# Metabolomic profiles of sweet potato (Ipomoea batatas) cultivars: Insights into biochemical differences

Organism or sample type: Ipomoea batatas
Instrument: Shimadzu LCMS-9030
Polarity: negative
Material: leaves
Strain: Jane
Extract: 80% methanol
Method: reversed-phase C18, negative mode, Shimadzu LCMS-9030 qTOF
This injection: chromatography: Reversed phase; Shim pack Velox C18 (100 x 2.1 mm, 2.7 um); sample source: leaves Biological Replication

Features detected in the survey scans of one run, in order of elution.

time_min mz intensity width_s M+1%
7.37 564.1365 6.3e3 9 -
7.38 446.1995 5.1e3 10 -
7.39 445.7856 6.6e3 8 -
7.40 433.3611 4.7e3 8 -
7.42 555.2856 3.7e5 12 29
7.43 446.6467 4.8e3 9 -
7.44 571.2900 4.5e4 9 -
7.44 556.4295 6.2e3 2 -
7.46 572.2934 1.2e4 9 25
7.48 407.2211 6.5e4 16 22
7.49 877.4038 1.0e4 12 58
7.53 507.2737 8.2e3 9 28
7.55 555.1684 7.9e3 3 -
7.57 409.2366 4.1e4 9 23
7.57 623.2730 6.4e3 17 31
7.58 635.2527 8.9e3 7 44
7.58 445.3762 6.3e3 1 -
7.59 555.1771 6.7e3 2 -
7.60 325.1846 1.8e4 15 -
7.60 379.1588 1.1e4 6 37
7.60 549.2459 6.4e3 8 -
7.60 398.1329 5.7e3 6 34
7.61 642.3968 6.3e3 5 49
7.62 452.2790 1.6e4 8 -
7.62 715.3713 1.2e4 8 49
7.64 483.2734 1.0e5 8 25
7.64 481.3904 5.0e3 2 -
7.66 581.3013 9.1e4 8 32
7.66 551.2609 5.1e3 6 27
7.66 597.3057 2.0e4 7 -
7.67 598.3094 6.2e3 7 27
7.67 483.4071 4.9e3 5 -
7.69 547.3053 6.9e4 8 29
7.70 515.2401 1.9e4 30 -
7.71 516.2433 5.3e3 25 -
7.72 545.1825 7.0e3 12 -
7.74 447.5599 9.1e3 3 -
7.74 447.6975 9.0e3 1 -
7.75 545.2299 5.7e3 18 -
7.75 478.2946 1.0e4 16 -
7.76 447.8026 9.1e3 13 -
7.76 447.1588 5.6e3 2 -
7.76 448.6451 4.9e3 21 -
7.77 435.2523 9.1e3 8 -
7.77 448.5403 4.9e3 13 38
7.78 448.0136 8.2e3 13 -
7.78 448.6187 5.5e3 14 -
7.78 897.5193 1.2e4 10 -
7.78 447.9907 6.8e3 12 -
7.78 447.9660 8.2e3 14 -
7.79 447.7253 1.1e4 14 -
7.79 447.8501 9.3e3 9 -
7.79 447.8232 9.0e3 13 -
7.79 448.7654 5.4e3 16 -
7.79 448.5905 4.9e3 15 68
7.79 448.0405 8.6e3 13 -
7.79 447.8965 8.4e3 9 -
7.79 447.6208 7.1e3 7 -
7.79 448.6908 6.2e3 13 48
7.79 447.9435 4.8e3 13 -
7.80 447.2528 7.4e5 26 -
7.80 448.2559 4.0e5 21 -
7.80 447.6715 8.5e3 12 -
7.80 447.8705 7.5e3 13 -
7.80 448.7929 5.7e3 12 -
7.80 895.5130 8.3e4 10 48
7.80 279.1681 3.4e4 15 -
7.80 448.8231 4.7e3 13 -
7.80 279.2332 2.0e4 13 22
7.80 447.6271 1.0e4 4 -
7.80 447.7487 9.4e3 20 -
7.80 447.5948 7.8e3 6 -
7.81 547.1780 1.1e5 13 37
7.81 917.4949 2.7e4 13 50
7.81 447.6975 1.0e4 7 -
7.81 447.9184 6.8e3 14 -
7.81 448.7408 6.0e3 11 -
7.81 449.2582 7.3e4 21 14
7.82 448.6658 4.9e3 14 83
7.83 530.1750 5.3e3 8 -
7.84 566.1522 7.4e3 22 42
7.85 891.4793 2.1e4 18 48
7.85 185.0219 6.6e3 13 -
7.85 521.1622 4.0e4 20 35
7.88 421.3218 5.6e3 6 31
7.88 523.1651 4.8e3 21 -
7.89 448.1430 5.3e3 13 -
7.90 447.1999 5.0e3 3 -
7.93 447.5926 4.7e3 10 -
8.00 447.5600 5.4e3 5 -
8.00 540.1362 4.6e3 9 -
8.01 339.2003 2.2e4 10 -
8.02 869.4970 6.2e4 5 47
8.03 843.4814 3.0e4 6 -
8.03 340.2037 5.4e3 9 -
8.04 421.2369 5.7e5 25 30
8.04 844.4848 1.4e4 6 28
8.07 865.4636 6.2e3 21 -
8.10 443.2481 3.7e4 5 37
8.10 489.2242 1.5e4 20 -
8.10 479.2249 6.8e3 6 -
8.12 490.2279 5.4e3 10 -
8.14 447.4009 6.6e3 2 37
8.15 591.2625 1.5e4 5 -
8.16 592.2657 6.0e3 5 34
8.17 421.3819 4.8e3 10 -
8.19 403.2861 5.4e3 5 -
8.20 423.3965 7.9e3 2 21
8.21 867.4790 5.5e3 6 -
8.23 845.4967 5.8e3 7 47
8.23 871.5091 4.6e3 9 -
8.23 447.3789 4.9e3 6 -
8.25 421.3607 6.2e3 1 -
8.25 523.1777 1.8e4 10 36
8.26 423.2525 5.3e5 19 28
8.26 255.2331 7.5e3 12 -
8.27 847.5124 1.3e4 9 43
8.28 869.4944 1.2e4 11 -
8.28 425.2584 2.7e4 13 14
8.28 255.1741 1.3e4 13 -
8.29 870.4986 5.5e3 11 -
8.30 491.2399 2.4e4 20 26
8.36 423.3869 6.4e3 10 -
8.43 423.3967 7.6e3 7 -
8.45 787.5790 6.0e3 19 33
8.47 740.5701 5.4e3 18 51
8.47 786.5755 1.2e4 18 -
8.47 872.5218 1.3e4 18 -
8.48 776.5466 9.3e3 16 48
8.48 873.5249 8.3e3 18 42
8.55 449.2681 1.8e5 13 24
8.57 517.2561 1.1e4 13 -
8.59 383.1901 8.2e3 8 38
8.68 449.3962 5.2e3 12 -
8.74 480.3105 6.8e3 10 25
8.89 409.3118 2.9e4 5 31
8.90 473.2834 2.4e4 8 32
8.95 709.3373 1.0e4 12 -
8.96 710.3406 4.6e3 12 34
8.99 475.2842 9.9e3 11 -
9.03 431.3174 1.8e4 7 32
9.25 683.4671 5.7e3 62 -
9.30 619.4227 5.7e3 9 -
9.42 355.3222 6.2e3 6 -
9.57 607.4226 6.4e3 9 41
9.61 451.2836 9.9e3 14 -
9.92 477.2994 5.2e3 12 -
9.95 833.6206 5.1e3 15 -
9.96 786.6117 6.1e3 16 -
9.97 832.6172 1.0e4 16 -
9.99 822.5884 6.8e3 17 -
10.02 622.4418 6.7e3 10 27
10.03 611.4094 8.0e3 9 -
10.03 918.5635 6.1e3 14 62
10.04 621.4383 1.5e4 11 -
10.14 981.5813 3.9e4 7 57
10.14 971.5525 8.4e3 7 58
10.14 935.5760 5.1e3 8 62
10.20 585.3299 9.1e3 10 53
10.26 850.6195 7.0e3 20 56
10.26 814.6432 6.0e3 25 -
10.26 861.6521 4.9e3 25 -
10.28 946.5947 4.6e3 19 -
10.33 748.5150 2.9e4 14 45
10.33 712.5383 2.2e4 15 -
10.33 860.6487 8.7e3 27 -
10.34 758.5438 5.6e4 14 46
10.34 844.4900 1.9e4 13 60
10.34 750.5144 1.4e4 13 -
10.35 751.5163 5.5e3 12 -
10.36 826.5314 4.9e3 14 -
10.36 713.5415 1.0e4 14 -
10.80 709.4827 5.8e3 44 -
11.74 190.9282 1.1e4 30 -
11.75 146.9382 7.6e3 29 -
11.77 336.8589 6.7e3 20 -
11.80 308.8638 8.6e3 20 -
